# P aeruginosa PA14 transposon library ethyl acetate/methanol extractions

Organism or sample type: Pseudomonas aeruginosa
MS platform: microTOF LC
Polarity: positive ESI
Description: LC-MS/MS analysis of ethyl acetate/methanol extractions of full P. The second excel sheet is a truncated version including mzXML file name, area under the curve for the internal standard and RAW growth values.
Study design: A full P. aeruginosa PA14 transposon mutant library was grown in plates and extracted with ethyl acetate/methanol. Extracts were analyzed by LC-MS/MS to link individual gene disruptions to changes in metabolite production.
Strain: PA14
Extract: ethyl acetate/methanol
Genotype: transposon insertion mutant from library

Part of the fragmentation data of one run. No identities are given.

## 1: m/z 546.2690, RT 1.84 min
332.146(1000)
235.094(522)
185.093(514)
187.110(221)
333.147(186)
215.138(167)
230.118(122)
203.101(119)
157.098(112)
148.061(97)
314.135(90)
142.091(85)
70.067(69)
158.102(68)
236.105(58)
167.077(45)
316.189(41)
170.074(40)
171.110(38)
202.115(37)
147.120(36)
250.123(36)
182.086(34)
315.139(34)
199.092(33)
245.079(32)
222.086(30)
298.169(30)

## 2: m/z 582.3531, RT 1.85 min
215.140(1000)
129.104(828)
240.134(553)
368.188(271)
343.237(252)
465.241(241)
351.159(141)
565.297(139)
110.073(128)
564.305(124)
216.141(111)
226.153(108)
467.257(108)
84.080(106)
254.157(96)
265.099(87)
353.218(83)
167.074(76)
244.167(74)
333.150(70)
239.148(69)
437.240(67)
221.090(65)
352.162(65)
449.207(63)
113.076(61)
229.151(61)
245.124(61)

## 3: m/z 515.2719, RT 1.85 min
302.137(1000)
186.126(240)
155.083(163)
205.082(135)
70.067(106)
141.105(100)
127.086(69)
214.119(60)
244.135(60)
303.137(57)
173.094(48)
256.126(45)
411.182(38)
230.114(34)
318.161(34)
181.099(33)
169.104(30)
170.103(30)
87.060(29)
148.057(29)
129.095(28)
447.196(28)
317.093(27)
157.102(26)
195.109(26)
156.081(25)
165.076(25)
304.142(25)

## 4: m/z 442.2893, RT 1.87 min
230.117(1000)
213.090(229)
185.167(124)
86.098(98)
244.132(75)
231.120(61)
70.067(58)
147.077(33)
133.065(29)
173.133(23)
232.123(22)

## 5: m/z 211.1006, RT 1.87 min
168.071(1000)
183.093(437)
196.066(402)
169.073(182)
184.096(98)
182.085(89)
197.068(84)
167.062(37)
193.075(31)
194.087(21)

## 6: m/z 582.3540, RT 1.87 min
215.142(1000)
129.103(767)
240.137(542)
465.251(235)
216.141(205)
351.167(189)
343.236(154)
368.193(127)
84.042(118)
350.177(106)
84.081(97)
167.085(93)
169.137(79)
565.302(76)
195.105(70)
333.162(63)
225.127(62)
344.242(62)
212.107(59)
564.315(59)
536.301(58)
283.865(55)
171.094(52)
447.228(51)
185.101(48)
466.256(48)
239.150(47)
376.142(47)

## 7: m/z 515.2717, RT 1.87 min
186.126(1000)
302.138(955)
155.085(323)
244.132(260)
141.106(249)
205.084(186)
303.143(181)
249.127(176)
169.102(161)
173.093(141)
211.084(116)
284.130(108)
245.120(106)
192.085(101)
198.129(91)
370.741(91)
213.136(81)
139.077(76)
272.155(76)
164.073(73)
206.086(73)
352.154(73)
87.025(71)
156.090(71)
170.095(71)
148.073(68)
452.198(68)
130.051(63)

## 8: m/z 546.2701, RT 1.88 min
215.141(1000)
230.118(605)
332.145(508)
203.104(252)
187.110(239)
235.098(187)
212.105(164)
314.139(146)
316.194(145)
331.163(143)
296.133(135)
169.092(114)
213.091(107)
70.070(102)
157.096(83)
119.084(77)
231.102(73)
287.131(72)
229.152(70)
264.145(63)
286.155(61)
346.139(61)
148.065(60)
179.123(60)
270.093(56)
183.117(55)
361.181(55)
510.268(55)

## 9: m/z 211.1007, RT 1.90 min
168.071(1000)
196.066(437)
183.093(328)
169.073(115)
184.094(62)
197.070(61)
181.080(34)
182.085(32)
167.062(27)

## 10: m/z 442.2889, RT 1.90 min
230.116(1000)
244.133(420)
213.092(188)
231.116(96)
173.129(91)
86.100(85)
133.063(72)
185.165(70)
147.079(68)
233.071(63)
70.067(54)
227.104(38)
201.120(34)
186.166(24)
212.105(22)
329.188(20)

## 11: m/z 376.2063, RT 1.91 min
312.197(1000)
239.142(727)
229.158(467)
181.099(342)
153.101(246)
294.182(196)
227.141(182)
233.125(155)
240.147(153)
155.082(137)
230.170(123)
70.064(118)
182.054(112)
136.080(102)
266.184(100)
341.141(100)
84.083(87)
86.107(84)
286.099(80)
267.141(75)
131.020(73)
215.123(73)
282.185(73)
313.184(73)
209.089(68)
218.115(66)
132.095(64)
187.109(64)

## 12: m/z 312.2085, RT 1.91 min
213.126(1000)
70.066(308)
169.140(242)
214.129(224)
215.141(120)
159.098(101)
197.127(92)
98.069(89)
160.064(89)
223.133(87)
261.109(85)
84.083(78)
71.071(75)
224.038(73)
298.137(73)
110.074(66)
168.032(66)
203.096(66)
155.120(64)
158.103(64)
170.137(64)
236.122(64)
235.163(61)
116.074(56)
182.078(56)
306.102(56)
300.110(54)
227.111(52)
